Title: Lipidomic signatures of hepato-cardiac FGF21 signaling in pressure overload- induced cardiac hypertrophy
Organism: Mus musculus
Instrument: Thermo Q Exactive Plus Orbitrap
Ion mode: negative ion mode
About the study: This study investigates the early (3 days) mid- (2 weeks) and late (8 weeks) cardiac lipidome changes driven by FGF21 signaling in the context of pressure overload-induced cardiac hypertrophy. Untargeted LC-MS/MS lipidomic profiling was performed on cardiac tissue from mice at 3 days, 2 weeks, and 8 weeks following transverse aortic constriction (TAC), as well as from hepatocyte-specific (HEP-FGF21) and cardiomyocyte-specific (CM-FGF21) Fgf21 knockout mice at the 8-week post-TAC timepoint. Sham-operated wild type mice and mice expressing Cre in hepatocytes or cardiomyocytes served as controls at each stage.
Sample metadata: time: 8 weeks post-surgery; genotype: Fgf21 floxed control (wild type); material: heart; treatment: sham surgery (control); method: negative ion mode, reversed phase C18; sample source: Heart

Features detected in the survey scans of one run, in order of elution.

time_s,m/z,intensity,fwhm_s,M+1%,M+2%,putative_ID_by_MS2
25,243.8993,1.7e6,7,-,-,
25,245.8946,6.3e5,7,-,-,
25,198.9035,5.1e5,9,-,-,
30,355.9964,1.3e6,8,-,-,
32,170.8321,6.0e7,5,-,-,
32,168.8351,3.7e7,10,-,-,
32,172.8292,2.9e7,10,-,-,
32,248.9731,7.0e5,5,-,-,
36,186.1125,6.1e6,9,-,-,
36,173.0808,4.4e6,7,-,-,
36,225.0715,4.1e6,5,-,-,
36,241.1191,2.5e6,5,-,-,
36,206.9426,1.2e6,12,-,-,
36,170.9844,1.1e6,13,-,-,
36,159.0650,8.1e5,10,-,-,
36,279.1273,7.7e5,7,-,-,
36,185.0809,7.6e5,5,-,-,
36,172.0968,7.6e5,11,-,-,
38,211.0968,4.9e7,6,11,-,
38,187.0965,2.5e7,7,-,-,
38,167.1065,1.7e7,6,-,-,
38,359.1719,1.4e7,7,-,-,
38,341.1610,1.0e7,7,19,-,
38,227.0920,5.8e6,7,-,-,
38,158.9773,5.6e6,11,12,14,
38,201.1123,4.5e6,6,-,-,
38,248.0798,4.5e6,5,-,-,
38,239.0873,3.4e6,11,-,-,
38,171.0651,1.9e6,7,-,-,
38,243.1236,1.3e6,7,-,-,
38,257.1394,8.7e5,6,-,-,
38,339.1638,8.5e5,7,-,-,
38,498.1709,7.7e5,6,-,-,
38,195.0782,7.4e5,6,-,-,
38,183.1016,7.0e5,9,-,-,
38,255.1238,6.8e5,7,-,-,
38,323.1502,6.7e5,7,-,-,
38,239.0921,6.6e5,9,-,-,
39,649.1257,4.7e7,7,-,-,
39,313.1661,8.9e6,6,-,-,
39,279.1603,6.0e6,7,15,-,
39,215.1282,5.6e6,7,-,-,
39,209.0940,4.0e6,7,-,-,
39,223.1100,3.0e6,9,-,-,
39,408.2761,2.8e6,7,20,-,
39,269.1396,1.7e6,7,-,-,
39,341.1793,1.5e6,7,-,-,
39,325.1660,8.8e5,9,-,-,
39,452.3022,8.7e5,7,-,-,
39,307.1590,7.7e5,9,-,-,
39,359.2084,7.4e5,7,-,-,
39,272.9591,6.8e5,17,-,-,
41,267.1603,8.4e6,6,-,-,C15H23O4-
41,410.2918,4.1e6,11,21,-,
41,221.0813,2.5e6,7,17,-,
41,227.1283,2.0e6,6,-,-,
41,297.1708,7.6e5,7,-,-,
41,283.1553,6.9e5,7,-,-,
43,300.2180,8.5e6,6,-,-,
43,436.3073,3.0e6,11,-,-,
45,265.1480,9.1e8,6,11,-,
45,293.1761,3.5e8,6,-,-,
45,297.1530,1.7e8,6,-,-,
45,235.1699,7.0e7,6,-,-,
45,221.1540,6.1e7,6,-,-,
45,295.1551,5.7e7,6,-,-,
45,239.1285,3.0e7,6,-,-,
45,195.1380,2.5e7,6,-,-,
45,251.1651,1.7e7,6,-,-,
45,309.1709,1.5e7,8,15,-,C17H25O5-
45,207.1382,5.1e6,6,-,-,
45,257.1757,2.3e6,11,-,-,
45,241.1442,1.2e6,9,-,-,
47,239.0670,1.9e7,11,-,-,C10H11N2O5-
47,318.9049,9.1e6,9,-,-,
47,316.9078,7.7e6,9,-,-,
47,158.9742,6.5e6,17,-,-,
47,646.4519,4.4e6,7,-,-,
47,320.9019,4.2e6,9,-,-,
47,279.1635,4.0e6,9,-,-,
47,323.1688,2.5e6,7,-,-,
47,476.8765,1.6e6,8,-,-,
47,318.9003,1.2e6,11,-,-,
47,159.9744,1.2e6,13,-,-,
47,211.1332,8.3e5,11,-,-,
49,394.2970,6.5e8,6,23,2,
49,568.8793,9.0e6,6,-,-,
49,566.8822,8.5e6,6,-,-,
49,321.1743,7.1e6,9,-,-,
49,384.2681,6.3e6,6,-,-,
49,522.8736,4.8e6,6,-,-,
49,570.8764,4.6e6,6,-,-,
49,438.3227,3.8e6,15,21,-,
49,524.8709,2.6e6,6,-,-,
49,518.8796,1.7e6,6,-,-,
51,311.1689,1.0e8,10,17,-,C17H27O3S-
51,850.8177,5.3e7,6,-,-,
51,852.8146,4.4e7,6,-,-,
51,854.8116,2.5e7,6,-,-,
51,311.1639,1.3e7,8,-,-,
55,325.1843,1.4e8,6,19,4,
55,233.1542,2.6e6,8,-,-,
55,328.2495,2.0e6,8,-,-,
55,464.3384,1.0e6,12,-,-,
57,508.2680,7.7e6,8,25,-,
57,270.2076,2.1e6,6,-,-,
57,456.2890,1.4e6,12,-,-,
59,702.5140,1.7e7,10,54,-,
61,422.3279,9.7e8,8,23,2,
61,412.2993,6.2e6,8,30,29,
61,466.3537,1.5e6,10,46,-,
61,565.3343,1.1e6,8,-,-,
61,536.3051,6.5e5,8,-,-,
63,339.2002,7.3e7,8,17,4,
63,716.5298,2.0e7,8,48,-,
63,307.1952,1.5e6,8,-,-,
63,174.9549,1.1e6,14,-,-,
63,158.0810,5.2e5,52,-,-,
63,297.2437,5.1e5,10,-,-,
65,417.2113,1.4e6,8,-,-,
65,229.1804,7.7e5,16,-,-,
65,367.2318,6.6e5,8,-,-,C21H35O3S-
67,409.2272,1.9e6,8,-,-,C19H37O7S-
67,284.2234,7.5e5,8,-,-,
68,464.2782,2.0e7,7,22,2,LPE 17:1; C22H44NO7P [M-H]-
68,485.2830,2.2e6,6,30,-,
68,249.1496,6.3e5,7,-,-,C15H21O3-
71,351.2218,1.9e6,6,-,-,
71,353.2164,1.5e6,8,18,-,
71,356.2813,5.5e5,6,-,-,
71,678.3142,5.4e5,9,46,-,
72,450.3594,1.3e7,7,27,3,
72,321.2110,2.2e6,6,-,-,
72,418.3545,9.9e5,4,23,-,
72,443.3497,6.6e5,4,-,-,
73,473.2828,2.2e6,5,30,5,C28H42O4P-
73,264.1607,6.7e5,9,15,-,
74,540.3308,4.0e7,5,26,4,
74,480.3099,1.1e6,5,23,-,
75,395.2480,1.3e6,4,18,-,
75,243.1964,9.8e5,6,14,-,
76,492.3547,1.2e6,5,28,-,
76,381.2442,7.0e5,3,29,-,
77,367.2289,3.4e6,5,22,-,
77,566.3469,2.4e6,9,29,4,LPC 18:1; C26H52NO7P [M+HCOO]-
77,452.2789,2.3e6,4,22,-,LPE 16:0; C21H44NO7P [M-H]-
77,158.9743,1.5e6,17,-,-,
77,162.8923,6.6e5,17,-,-,
77,190.8874,5.3e5,15,-,-,
78,200.8581,1.4e6,4,-,-,
78,434.3048,1.1e6,5,19,29,
78,439.2741,8.9e5,4,-,-,
79,417.2443,1.2e6,4,24,-,
79,441.1961,5.5e5,4,-,-,
81,450.3588,4.5e8,5,26,3,
81,440.3309,2.7e6,5,22,34,
81,564.3365,9.3e5,6,44,-,
82,174.9550,1.2e6,18,-,-,
82,467.3493,8.4e5,6,31,-,
84,356.1874,6.3e5,4,-,-,
86,554.3469,1.8e6,6,27,-,
87,436.2841,7.1e5,5,22,-,
90,243.8993,9.2e5,14,-,-,
91,437.2585,3.2e6,4,19,4,
92,422.3285,1.7e6,4,27,-,
92,394.2972,1.6e6,4,20,-,
92,271.2283,6.1e5,4,18,-,
94,200.8581,2.1e6,14,-,-,
94,242.9058,1.3e6,14,3,-,
94,199.8503,8.0e5,14,-,-,
94,246.8238,7.0e5,14,-,-,
94,404.3025,6.1e5,4,18,-,
94,244.8230,5.0e5,14,-,-,
97,754.2172,7.4e5,4,30,65,
98,244.8971,5.4e5,14,-,-,
99,349.2426,7.0e5,4,20,-,
103,568.3623,4.5e7,6,29,5,
103,508.3411,1.1e6,5,32,4,C25H51NO7P-
103,1091.7270,6.8e5,4,54,18,
105,271.2282,1.2e6,7,15,-,C16H31O3-
106,520.3859,1.7e6,5,32,-,
108,480.3100,6.6e6,5,23,3,
110,201.8582,7.2e5,11,6,-,
110,327.1277,7.1e5,4,-,-,
112,200.8581,2.9e6,11,-,-,
112,246.8238,9.3e5,10,-,-,
112,244.8230,6.9e5,10,-,-,
112,243.8241,6.3e5,10,11,60,
112,240.8251,5.5e5,10,7,65,
112,336.8564,5.4e5,10,-,-,
113,242.9058,1.8e6,12,-,-,
113,199.8503,1.2e6,10,-,-,
113,156.8937,5.7e5,11,-,-,
114,190.8874,7.8e5,76,-,-,
114,405.2686,6.1e5,4,18,-,
114,188.8867,5.5e5,49,-,-,
115,478.3904,1.3e7,5,31,4,
115,507.1499,5.2e5,4,-,-,
117,457.3178,8.1e5,5,24,-,
120,473.3064,8.7e6,5,32,5,
